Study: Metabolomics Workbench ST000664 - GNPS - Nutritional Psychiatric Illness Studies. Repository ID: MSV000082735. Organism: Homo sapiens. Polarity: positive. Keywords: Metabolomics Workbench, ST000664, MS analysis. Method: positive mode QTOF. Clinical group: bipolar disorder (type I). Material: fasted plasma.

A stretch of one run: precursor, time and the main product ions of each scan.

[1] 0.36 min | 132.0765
#ProductMz, relative abundance %
68.0467, 6
86.0570, 10
86.0945, 87
87.0496, 2
87.0575, 10
87.0778, 6
90.0511, 100
114.0621, 9

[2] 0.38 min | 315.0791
#ProductMz, relative abundance %
80.9502, 18
96.9208, 10
98.9155, 3
98.9248, 13
112.8952, 47
114.8941, 100
116.8915, 41
136.9367, 8
150.9778, 83
172.8463, 23
180.9614, 11
182.0414, 5
227.1240, 18
232.8088, 16
232.9873, 17
232.9990, 8
233.0560, 23
238.8846, 8
244.7906, 3
254.8477, 8
254.8585, 20
254.9684, 24
255.1096, 16
269.1302, 11
315.0822, 21

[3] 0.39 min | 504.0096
#ProductMz, relative abundance %
112.8880, 11
112.8981, 59
114.8923, 44
136.9380, 9
191.9850, 11
218.9370, 12
222.9869, 16
226.0225, 12
241.9972, 24
242.0757, 12
262.7559, 25
270.8242, 22
272.8265, 17
292.8695, 13
292.8856, 27
294.8721, 14
308.8424, 18
323.8917, 14
324.0252, 19
324.0938, 19
347.9153, 15
360.7299, 22
405.9678, 42
406.0303, 16
421.9165, 100
427.9380, 43
443.9106, 17
445.9452, 22

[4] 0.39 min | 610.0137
#ProductMz, relative abundance %
112.8953, 51
114.8933, 28
136.9396, 59
138.9382, 20
218.9435, 25
234.9168, 32
236.9141, 23
268.8253, 29
270.8263, 27
292.8757, 100
294.8703, 69
308.8422, 26
316.9291, 22
320.7159, 15
332.8955, 16
355.9731, 14
429.9218, 16
430.0364, 20
453.9146, 19
459.8770, 20
474.8496, 25
496.8877, 17
510.7729, 14
511.7661, 17
527.9121, 32
535.8266, 43
548.7643, 33
549.9155, 21

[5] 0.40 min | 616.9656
#ProductMz, relative abundance %
112.8960, 44
114.8936, 50
136.9402, 52
218.9405, 20
234.9161, 29
262.7578, 27
268.8309, 23
270.8282, 44
272.8272, 27
278.8956, 15
286.8067, 15
292.8757, 63
294.8724, 65
296.8670, 15
308.8490, 21
316.9231, 42
322.7116, 15
338.6902, 28
339.0010, 40
354.9757, 26
420.6953, 42
421.0070, 23
436.9720, 24
452.8102, 17
458.8801, 15
518.6663, 100
518.8365, 42
570.8254, 15

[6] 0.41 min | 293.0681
#ProductMz, relative abundance %
112.8967, 100
136.9411, 14
293.0687, 24

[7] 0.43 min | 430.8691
#ProductMz, relative abundance %
136.9402, 93
234.9173, 100
332.8937, 71
430.8707, 9

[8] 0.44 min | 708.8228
#ProductMz, relative abundance %
136.9395, 28
218.9441, 17
234.9161, 58
316.9193, 57
332.8935, 66
414.8954, 42
430.8651, 9
512.8727, 98
528.8245, 3
528.8471, 15
528.9061, 3
610.8478, 100
708.8273, 53

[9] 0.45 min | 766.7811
#ProductMz, relative abundance %
112.8963, 13
136.9409, 12
210.8698, 9
218.9413, 13
234.9161, 23
292.8769, 94
294.8674, 4
308.8493, 36
316.9165, 34
332.8942, 28
374.8764, 4
390.8539, 21
414.8912, 11
472.8519, 41
488.8262, 68
496.8910, 12
504.7990, 10
512.8746, 16
570.8276, 60
586.7991, 67
594.8773, 12
602.7719, 7
610.8594, 5
668.8026, 50
668.8297, 10
668.8623, 5
684.7913, 6
766.7725, 100

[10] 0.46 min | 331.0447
#ProductMz, relative abundance %
56.9669, 3
120.0116, 2
124.0085, 3
126.0236, 2
128.0023, 2
138.0208, 3
140.0035, 3
150.0930, 2
154.0177, 2
163.0534, 3
163.9978, 2
166.9503, 3
170.0123, 3
179.0471, 2
181.0653, 9
183.0431, 3
183.0576, 3
207.0432, 13
225.0544, 20
232.9894, 3
243.0628, 6
249.0898, 3
251.0337, 9
269.0450, 15
270.9471, 22
271.0289, 3
287.0546, 30
331.0426, 100

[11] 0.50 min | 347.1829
#ProductMz, relative abundance %
100.0971, 5
116.1276, 7
136.0765, 9
136.9462, 4
140.9929, 5
151.1034, 6
166.0749, 7
166.9520, 6
169.1054, 5
173.9899, 5
180.0049, 8
180.0473, 6
181.0456, 5
195.0252, 8
197.0437, 7
198.0556, 13
199.0595, 17
203.0439, 28
212.0332, 5
215.0518, 14
243.0087, 5
249.0499, 13
259.0289, 11
265.0593, 6
285.0292, 5
302.0382, 10
303.0318, 29
347.1821, 100

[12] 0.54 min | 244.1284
#ProductMz, relative abundance %
115.0546, 17
116.0620, 12
132.0798, 3
133.0884, 3
153.0265, 10
155.0305, 3
169.0608, 3
170.0544, 100
188.0644, 17
244.1259, 40

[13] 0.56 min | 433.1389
#ProductMz, relative abundance %
107.0870, 5
108.0892, 2
119.0857, 46
120.0888, 21
135.0811, 21
136.0844, 12
147.0677, 3
195.0332, 5
281.1390, 5
282.1402, 6
415.2111, 3
416.2133, 100
433.1364, 23

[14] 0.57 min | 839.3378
#ProductMz, relative abundance %
425.1339, 34
453.1662, 100
839.3301, 11

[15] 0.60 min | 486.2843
#ProductMz, relative abundance %
55.0587, 2
83.0867, 4
100.1136, 26
105.0665, 2
149.1334, 1
177.1158, 1
387.1768, 2
387.3059, 3
387.3240, 8
395.2124, 4
415.3101, 4
425.9284, 3
426.1212, 2
433.3324, 1
451.3426, 17
469.3438, 17
486.2843, 100

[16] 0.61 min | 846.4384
#ProductMz, relative abundance %
119.0858, 11
135.0802, 3
281.1380, 7
415.2103, 100
432.2370, 42
846.4397, 17

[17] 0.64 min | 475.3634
#ProductMz, relative abundance %
59.0630, 100
60.0661, 18
100.1125, 9
292.1974, 2
293.1850, 3
331.0519, 2
363.1677, 2
376.2584, 70
415.2020, 3
473.7593, 6
475.3607, 80

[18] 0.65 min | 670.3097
#ProductMz, relative abundance %
119.0857, 19
135.0804, 3
166.0755, 3
167.0460, 5
167.0866, 91
238.0998, 86
253.0898, 3
256.1112, 100
256.1693, 94
281.1394, 5
295.1178, 3
414.2118, 5
415.2097, 82
432.2370, 32
434.3167, 4
437.2039, 4
438.1967, 11
453.1631, 8
454.1725, 33
474.2701, 4
476.2691, 4
551.1506, 5
670.3194, 24

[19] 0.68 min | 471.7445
#ProductMz, relative abundance %
119.0916, 17
121.0658, 69
293.2085, 80
453.3393, 100
454.3270, 67

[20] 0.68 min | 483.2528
#ProductMz, relative abundance %
69.0476, 100
97.0754, 14
119.0869, 23
119.1009, 4
135.0802, 6
149.0995, 13
265.2185, 12
402.3552, 14
415.1999, 15
415.2166, 62
425.1498, 30
430.3074, 30
465.3673, 16

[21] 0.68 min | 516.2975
#ProductMz, relative abundance %
83.0872, 11
100.1129, 97
101.1157, 55
102.0948, 25
119.0896, 33
120.0910, 24
135.0791, 6
231.1710, 17
415.2158, 100
416.2025, 11
416.2205, 34
417.2100, 89
454.1616, 30
514.6795, 25

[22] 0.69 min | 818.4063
#ProductMz, relative abundance %
105.0670, 2
119.0871, 14
135.0763, 3
267.1201, 4
281.1406, 9
331.1291, 4
387.1842, 42
397.2025, 3
404.2072, 19
415.2118, 100
432.2391, 47
437.2090, 4
453.1659, 4
454.1762, 3
818.4145, 25

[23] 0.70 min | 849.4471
#ProductMz, relative abundance %
119.0864, 20
120.0898, 10
135.0825, 5
136.0838, 3
281.1406, 7
282.1411, 8
283.1450, 4
296.1240, 2
398.2071, 2
415.2115, 51
416.2150, 100
417.2174, 99
418.2214, 45
432.2365, 22
433.2419, 49
434.2426, 46
434.3125, 11
435.2453, 23
435.3129, 12
453.1656, 4
849.4519, 42

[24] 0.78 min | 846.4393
#ProductMz, relative abundance %
119.0863, 10
135.0810, 3
281.1385, 6
415.2108, 100
432.2373, 29
846.4390, 10

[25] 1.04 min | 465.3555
#ProductMz, relative abundance %
59.0636, 6
95.0912, 3
104.9936, 1
131.0865, 2
149.1361, 4
161.1276, 2
179.1445, 3
199.1454, 3
261.2133, 4
263.1283, 2
275.1535, 4
277.2164, 3
317.2477, 5
331.2678, 10
335.2226, 5
361.2401, 4
385.3128, 5
387.3350, 5
401.3343, 18
401.3523, 3
405.1608, 19
405.9411, 3
411.3223, 22
429.3331, 25
447.3403, 46
448.1164, 1
448.3181, 3
465.3494, 100

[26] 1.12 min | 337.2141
#ProductMz, relative abundance %
59.0626, 88
149.0232, 4
160.0875, 4
174.9243, 24
201.0442, 15
216.9431, 8
216.9546, 3
216.9982, 3
221.1201, 3
222.1217, 3
235.1681, 3
256.9583, 20
277.0278, 42
277.1738, 12
278.1840, 9
279.0925, 99
295.0268, 4
337.2157, 100

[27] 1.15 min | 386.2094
#ProductMz, relative abundance %
57.0719, 6
59.0617, 5
85.0281, 3
131.0873, 5
159.0782, 13
173.1330, 5
187.1108, 5
215.1447, 35
257.0569, 6
257.0686, 7
266.1450, 2
313.1197, 100
327.0760, 5
369.1830, 48
369.2710, 6
386.2130, 47

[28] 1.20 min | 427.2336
#ProductMz, relative abundance %
59.0632, 18
83.0895, 1
195.0429, 8
232.9873, 11
315.1696, 5
427.2318, 100

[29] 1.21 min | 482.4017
#ProductMz, relative abundance %
89.0619, 10
125.0035, 5
133.0859, 5
177.1172, 9
184.0727, 100
223.0651, 4
223.1699, 4
237.1744, 4
239.1564, 8
267.2133, 6
279.2326, 7
283.1783, 33
298.9915, 5
303.2398, 5
331.2678, 5
333.2332, 5
393.3243, 5
401.3480, 12
411.3031, 4
411.3385, 7
421.9298, 4
429.3360, 14
429.3575, 4
447.1102, 4
447.3423, 60
465.3548, 31
465.3789, 21
482.4017, 97

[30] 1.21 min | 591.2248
#ProductMz, relative abundance %
116.9678, 8
195.0357, 100
531.3324, 7
532.2476, 12
591.2235, 17

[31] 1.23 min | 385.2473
#ProductMz, relative abundance %
59.0629, 99
119.0890, 12
150.1461, 7
167.1084, 7
265.1524, 14
325.1721, 10
385.2444, 100

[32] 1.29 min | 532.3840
#ProductMz, relative abundance %
71.0871, 2
89.0594, 1
89.0710, 1
104.1051, 1
121.0706, 1
133.0862, 2
177.1047, 1
177.1186, 2
209.1147, 1
262.1829, 2
275.2274, 1
277.2166, 9
403.2202, 2
403.2385, 6
404.8811, 1
472.2546, 2
473.1945, 6
473.2090, 2
497.3707, 5
514.4005, 1
515.3555, 24
515.3933, 1
532.3906, 100

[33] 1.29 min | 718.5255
#ProductMz, relative abundance %
59.0627, 1
71.0878, 1
89.0584, 1
133.0862, 12
283.1733, 2
547.3212, 7
547.3342, 14
658.2129, 5
718.5162, 100

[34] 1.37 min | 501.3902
#ProductMz, relative abundance %
59.0582, 3
59.0652, 4
458.2427, 11
465.3717, 11
484.3246, 12
501.3954, 100

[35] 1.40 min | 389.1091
#ProductMz, relative abundance %
116.9687, 29
134.9798, 4
152.9877, 2
195.0360, 100
207.0304, 3
223.0623, 3
281.0512, 2
329.0066, 3
371.0532, 17

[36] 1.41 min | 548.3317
#ProductMz, relative abundance %
89.0602, 2
121.0669, 2
125.0010, 3
133.0856, 3
134.0859, 2
165.0896, 1
167.0995, 1
184.0717, 48
247.2007, 3
249.2118, 2
291.2415, 1
292.2388, 4
293.2352, 2
337.2601, 1
405.2308, 3
407.2614, 3
419.0582, 1
425.2539, 4
475.1258, 2
475.1400, 1
487.2182, 4
487.2413, 3
489.2246, 2
505.2305, 19
531.1870, 2
531.2035, 2
531.3715, 22
548.3312, 100

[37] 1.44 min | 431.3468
#ProductMz, relative abundance %
59.0630, 75
116.9684, 5
195.0334, 9
237.0825, 19
413.3071, 2
413.3397, 4
431.3451, 100

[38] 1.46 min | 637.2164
#ProductMz, relative abundance %
59.0629, 13
104.1076, 1
133.0824, 1
133.0963, 1
166.0954, 1
177.1129, 1
292.2382, 1
338.2691, 1
443.2279, 1
577.1833, 2
577.3743, 6
619.4557, 1
620.4058, 4
620.4422, 2
637.2179, 100

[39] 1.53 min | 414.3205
#ProductMz, relative abundance %
71.0894, 4
89.0612, 6
119.0844, 8
121.0655, 14
133.0656, 2
133.0891, 11
135.0788, 3
165.0911, 15
177.1100, 7
183.0999, 5
209.1147, 4
247.2063, 3
263.1262, 6
271.1538, 100
291.2344, 6
397.1988, 31
397.2271, 6
397.2951, 83

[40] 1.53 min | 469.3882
#ProductMz, relative abundance %
59.0621, 5
119.0870, 4
133.1001, 6
149.1363, 5
191.1829, 4
231.2147, 3
263.2361, 6
271.2032, 5
291.2315, 14
291.2539, 5
295.2656, 4
309.2390, 4
313.2546, 5
317.2750, 5
331.3369, 5
345.2882, 8
349.1671, 14
349.2870, 6
349.3490, 14
367.3520, 17
387.3590, 6
397.3480, 15
405.3773, 11
409.1708, 6
415.3546, 73
433.3663, 100
451.3794, 14
469.3870, 97

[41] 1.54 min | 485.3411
#ProductMz, relative abundance %
59.0633, 4
71.0878, 5
89.0604, 9
107.0871, 9
121.0571, 6
121.0672, 4
133.0858, 10
165.0896, 10
177.1113, 5
186.0953, 10
205.0774, 11
247.2017, 18
264.2490, 6
273.2186, 6
291.2365, 18
317.1728, 27
335.2612, 7
359.2081, 41
390.3460, 7
404.3614, 23
422.3688, 8
425.1501, 100
432.3532, 16
432.3654, 4
443.1665, 12
443.1776, 24
450.3671, 40
468.3680, 12

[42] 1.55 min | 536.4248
#ProductMz, relative abundance %
107.0830, 4
205.1557, 6
267.1693, 11
281.0480, 7
285.1693, 14
325.2727, 4
359.2984, 6
367.2776, 3
377.2711, 3
387.3042, 6
403.3579, 5
405.3098, 15
415.0371, 5
419.3345, 7
447.3740, 12
465.3718, 25
476.1652, 11
477.2100, 9
477.2298, 7
477.2545, 4
483.3583, 4
483.3793, 17
495.3607, 6
495.3836, 8
501.3943, 100
518.4252, 7
519.3973, 45
519.4238, 7

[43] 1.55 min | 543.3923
#ProductMz, relative abundance %
59.0637, 5
104.1053, 1
195.0349, 2
217.0184, 4
314.9775, 1
314.9911, 1
349.1799, 38
483.1706, 22
483.2502, 8
484.2581, 13
501.1957, 3
525.4299, 2
543.3979, 100

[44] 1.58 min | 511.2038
#ProductMz, relative abundance %
104.1087, 1
148.8865, 3
184.0810, 2
195.0371, 2
217.0167, 4
232.9878, 14
250.9993, 2
279.2278, 3
302.8817, 2
306.2474, 2
306.8837, 1
317.1815, 38
388.8499, 1
390.9609, 3
390.9763, 14
408.9861, 3
416.3686, 1
434.3606, 4
450.9850, 8
458.3570, 1
458.3781, 1
470.1560, 7
476.3816, 11
494.3820, 8
494.4053, 5
511.2055, 100

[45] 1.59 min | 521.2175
#ProductMz, relative abundance %
104.1087, 9
105.1110, 4
111.0438, 2
116.9678, 12
124.9987, 2
134.9764, 3
152.9848, 3
184.0724, 43
185.0780, 11
195.0366, 100
232.9821, 5
258.1082, 2
263.2365, 2
293.0013, 4
295.1864, 4
391.3554, 4
405.3803, 2
461.1868, 14
485.3992, 4
503.3308, 23
503.4044, 13
519.6533, 4

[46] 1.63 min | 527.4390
#ProductMz, relative abundance %
59.0622, 24
89.0627, 3
90.0674, 2
104.1093, 3
133.0834, 2
134.0885, 2
195.0420, 1
268.1472, 1
327.2019, 10
328.2033, 2
328.2169, 3
333.3218, 1
386.2721, 3
459.2380, 1
484.2553, 1
509.2735, 1
510.3981, 3
527.4371, 100

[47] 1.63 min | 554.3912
#ProductMz, relative abundance %
104.1079, 2
184.0733, 18
478.3269, 8
496.3376, 100
554.3885, 10

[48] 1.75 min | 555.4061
#ProductMz, relative abundance %
104.1079, 3
184.0732, 12
185.0764, 3
479.3324, 7
496.3387, 12
497.3419, 100

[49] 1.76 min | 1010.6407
#ProductMz, relative abundance %
104.1082, 2
177.1122, 1
427.0052, 1
459.2433, 2
459.2616, 4
478.3258, 4
496.3336, 16
497.3646, 1
498.3345, 1
518.2946, 3
518.3247, 35
519.3256, 5
534.2780, 2
534.3004, 12
544.3401, 4
561.2303, 1
755.2642, 9
756.2611, 2
756.3603, 3
907.3201, 2
991.6521, 13
1007.4222, 2
1010.6505, 100

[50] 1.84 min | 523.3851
#ProductMz, relative abundance %
86.0984, 4
104.1084, 21
105.1114, 5
125.0007, 6
184.0739, 100
185.0770, 26
340.2931, 5
446.2725, 2
505.3455, 49
521.6798, 3

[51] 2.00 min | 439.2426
#ProductMz, relative abundance %
263.1292, 4
267.2871, 3
319.1944, 100
320.1959, 4
337.2009, 10
379.2154, 19
439.2454, 13
